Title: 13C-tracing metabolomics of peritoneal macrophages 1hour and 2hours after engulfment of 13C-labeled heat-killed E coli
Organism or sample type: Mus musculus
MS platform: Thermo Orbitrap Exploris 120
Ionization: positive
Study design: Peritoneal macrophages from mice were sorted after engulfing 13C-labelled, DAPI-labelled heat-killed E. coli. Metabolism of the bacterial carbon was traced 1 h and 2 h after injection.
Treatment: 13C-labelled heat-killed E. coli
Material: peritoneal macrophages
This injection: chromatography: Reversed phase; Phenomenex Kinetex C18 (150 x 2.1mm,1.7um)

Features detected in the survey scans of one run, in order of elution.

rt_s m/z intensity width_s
126 469.296 1.8e5 2
126 708.512 1.4e5 5
126 493.787 1.1e5 2
126 199.180 1.1e5 3
126 767.070 8.2e4 3
126 836.670 6.8e4 5
126 335.219 6.0e4 13
126 767.542 5.5e4 8
126 681.997 5.1e4 2
126 805.556 4.2e4 3
126 253.264 4.0e5 7
126 209.154 1.2e5 3
126 471.774 9.4e4 2
126 299.183 8.4e4 2
126 447.283 8.0e4 2
126 515.800 6.2e4 2
126 810.527 6.1e4 21
126 686.440 5.7e4 5
126 421.317 5.7e4 1
127 767.435 3.1e5 1
127 110.522 1.8e5 4
127 393.286 1.3e5 2
127 398.241 1.1e5 1
127 702.543 1.1e5 16
127 449.760 5.8e4 1
127 832.507 5.7e4 1
127 376.260 4.7e4 1
127 425.356 4.0e4 4
127 150.128 6.1e5 9
127 151.112 8.4e4 2
127 593.406 6.6e4 2
127 821.626 4.7e4 16
127 867.372 8.4e5 2
127 281.138 8.1e5 2
127 352.291 7.2e5 20
127 397.201 3.6e5 2
127 295.118 3.5e5 2
127 94.600 2.8e5 1
127 462.249 2.6e5 1
127 531.274 2.0e5 1
127 255.582 1.6e5 2
127 299.149 1.5e5 2
127 172.170 1.4e5 2
127 94.050 1.4e5 1
127 571.393 1.4e5 1
127 271.188 1.2e5 1
127 165.076 1.0e5 2
127 527.275 1.0e5 3
127 277.096 8.8e4 2
127 109.299 7.8e4 1
127 502.499 7.6e4 6
127 235.133 6.6e4 1
127 667.469 6.3e4 1
127 108.060 6.2e4 1
127 177.127 5.0e4 1
127 627.346 4.8e4 2
127 119.085 3.4e5 2
127 476.265 3.2e5 2
127 505.181 2.8e5 1
127 446.254 2.6e5 2
127 549.380 2.5e5 2
127 472.269 1.9e5 1
127 701.560 1.9e5 15
127 515.275 1.7e5 2
127 135.081 1.6e5 3
127 555.318 1.4e5 2
127 119.086 1.3e5 3
127 495.152 1.3e5 2
127 444.238 1.3e5 2
127 94.712 1.2e5 1
127 554.273 1.1e5 3
127 444.369 1.1e5 2
127 488.300 1.0e5 3
127 256.582 9.1e4 3
127 744.454 8.9e4 1
127 551.858 8.3e4 3
127 788.479 7.4e4 2
127 135.079 7.0e4 2
127 573.169 6.4e4 2
127 178.159 5.4e4 2
127 776.558 4.9e4 2
127 115.068 4.9e4 1
128 527.366 4.3e5 2
128 501.296 4.2e5 3
128 545.286 4.1e5 2
128 540.307 3.7e5 3
128 499.280 3.5e5 2
128 517.291 3.4e5 2
128 473.265 2.9e5 3
128 295.190 2.8e5 1
128 407.346 2.8e5 19
128 542.323 2.4e5 3
128 814.546 2.1e5 2
128 529.844 1.8e5 2
128 538.387 1.4e5 5
128 533.286 1.1e5 2
128 570.281 1.1e5 2
128 70.065 9.7e4 9
128 581.334 7.9e4 2
128 731.607 7.2e4 21
128 568.321 6.9e4 2
128 544.302 6.7e4 2
128 327.271 6.4e4 21
128 811.670 5.8e4 2
128 565.303 5.8e4 2
128 704.524 5.0e4 8
128 788.522 3.9e4 2
128 505.353 6.3e5 2
128 507.831 4.0e5 2
128 452.277 1.8e5 2
128 692.523 6.5e4 5
128 772.621 5.6e4 6
128 485.818 5.6e5 2
128 717.526 1.3e5 16
128 659.482 9.0e4 4
128 578.273 4.9e4 3
129 483.340 9.3e5 2
129 463.805 8.8e5 2
129 402.358 8.3e5 2
129 201.185 3.1e5 2
129 300.290 3.0e5 2
129 78.175 3.0e5 21
129 398.340 2.5e5 20
129 183.174 1.2e5 7
129 904.621 1.1e5 2
129 766.539 8.8e4 19
129 342.278 8.7e4 9
129 121.064 5.9e4 2
129 279.232 4.9e4 12
129 294.939 4.7e4 3
129 426.358 8.1e5 2
129 466.283 1.4e5 2
129 720.556 1.1e5 17
129 787.668 8.5e4 16
129 373.295 7.0e4 2
129 127.106 5.7e4 3
129 415.253 5.6e4 2
129 165.164 4.7e4 3
129 110.071 8.9e5 5
129 419.779 8.3e5 2
129 417.301 7.1e5 2
129 140.082 5.5e5 3
129 155.129 3.4e5 5
129 115.050 3.2e5 3
129 526.293 3.1e5 2
129 74.060 2.8e5 3
129 860.594 2.7e5 2
129 76.039 2.3e5 4
129 444.269 1.9e5 2
129 413.288 1.9e5 2
129 137.133 1.4e5 1
129 567.318 1.4e5 3
129 87.055 1.3e5 5
129 865.550 1.1e5 1
129 703.544 6.3e4 6
129 139.098 6.0e4 3
129 717.591 5.8e4 12
129 158.092 5.5e4 3
129 169.108 5.4e4 2
129 816.568 6.4e5 2
129 151.098 2.3e5 3
129 821.524 2.2e5 2
129 422.256 2.0e5 2
129 400.243 1.7e5 2
129 88.076 1.4e5 19
129 701.532 1.1e5 19
129 254.267 8.0e4 6
130 397.765 4.5e5 2
130 777.498 3.6e5 2
130 370.368 2.2e5 2
130 395.288 1.8e5 2
130 250.119 1.2e5 2
130 789.611 9.7e4 19
130 84.064 7.5e4 8
130 356.389 7.3e4 1
130 767.070 6.9e4 4
130 119.014 6.4e4 9
130 297.254 4.5e4 1
130 158.096 4.0e4 8
130 733.472 5.6e5 2
130 716.523 2.6e5 18
130 759.573 2.6e5 25
130 212.201 2.3e5 2
130 327.201 1.7e5 4
130 407.847 1.3e5 18
130 371.228 1.2e5 3
130 820.623 8.7e4 22
130 378.230 7.8e4 2
130 80.947 6.8e4 1
130 659.984 6.8e4 5
130 689.445 7.5e5 2
130 770.605 1.9e5 21
130 524.275 1.7e5 2
130 834.601 1.5e5 27
130 76.055 9.1e4 2
130 234.666 8.4e4 4
130 286.310 7.7e4 4
130 332.331 5.1e5 3
130 428.373 3.3e5 3
130 283.175 2.1e5 4
